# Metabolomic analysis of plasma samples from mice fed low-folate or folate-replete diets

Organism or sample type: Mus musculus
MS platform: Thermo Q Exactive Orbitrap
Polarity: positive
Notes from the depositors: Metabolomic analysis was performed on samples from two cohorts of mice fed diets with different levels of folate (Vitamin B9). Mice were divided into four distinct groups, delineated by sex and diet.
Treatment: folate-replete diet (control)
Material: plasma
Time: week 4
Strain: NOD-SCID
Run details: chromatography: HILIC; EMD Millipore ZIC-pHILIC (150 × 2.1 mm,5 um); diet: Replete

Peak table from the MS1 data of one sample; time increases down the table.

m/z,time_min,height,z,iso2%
308.114,8.86,8.8e5,-,-
445.163,8.86,6.0e5,-,-
910.396,8.86,5.2e5,-,-
236.073,8.86,4.7e5,-,-
988.589,8.86,4.1e5,-,-
447.162,8.86,3.1e5,-,-
783.631,8.86,2.9e5,-,-
970.918,8.86,2.5e5,-,-
121.063,8.86,2.4e5,-,-
890.130,8.86,1.8e5,-,-
156.082,8.88,1.0e6,-,-
259.025,8.88,8.9e5,-,-
373.067,8.88,6.9e5,-,-
975.495,8.88,5.4e5,-,-
82.052,8.88,4.8e5,-,-
86.096,8.88,3.2e5,-,-
803.290,8.90,7.1e5,-,-
758.773,8.90,6.0e5,-,-
221.018,8.90,3.3e5,-,-
203.223,8.90,2.9e5,-,-
83.060,8.92,7.7e5,-,-
132.094,8.92,7.5e5,-,-
873.328,8.92,7.4e5,-,-
367.164,8.92,6.1e5,-,-
115.050,8.92,4.9e5,-,-
361.087,8.92,4.1e5,-,-
81.045,8.92,2.8e5,-,-
138.066,8.92,2.6e5,-,-
284.106,8.94,7.7e5,-,-
910.261,8.94,7.2e5,-,-
389.179,8.94,7.1e5,-,-
165.081,8.94,6.4e5,-,-
135.096,8.94,4.8e5,-,-
187.126,8.94,4.7e5,-,-
382.079,8.94,4.0e5,-,-
111.068,8.94,3.7e5,-,-
927.350,8.94,2.9e5,-,-
375.065,8.94,2.7e5,-,-
853.556,8.96,8.4e5,-,-
803.112,8.96,7.1e5,-,-
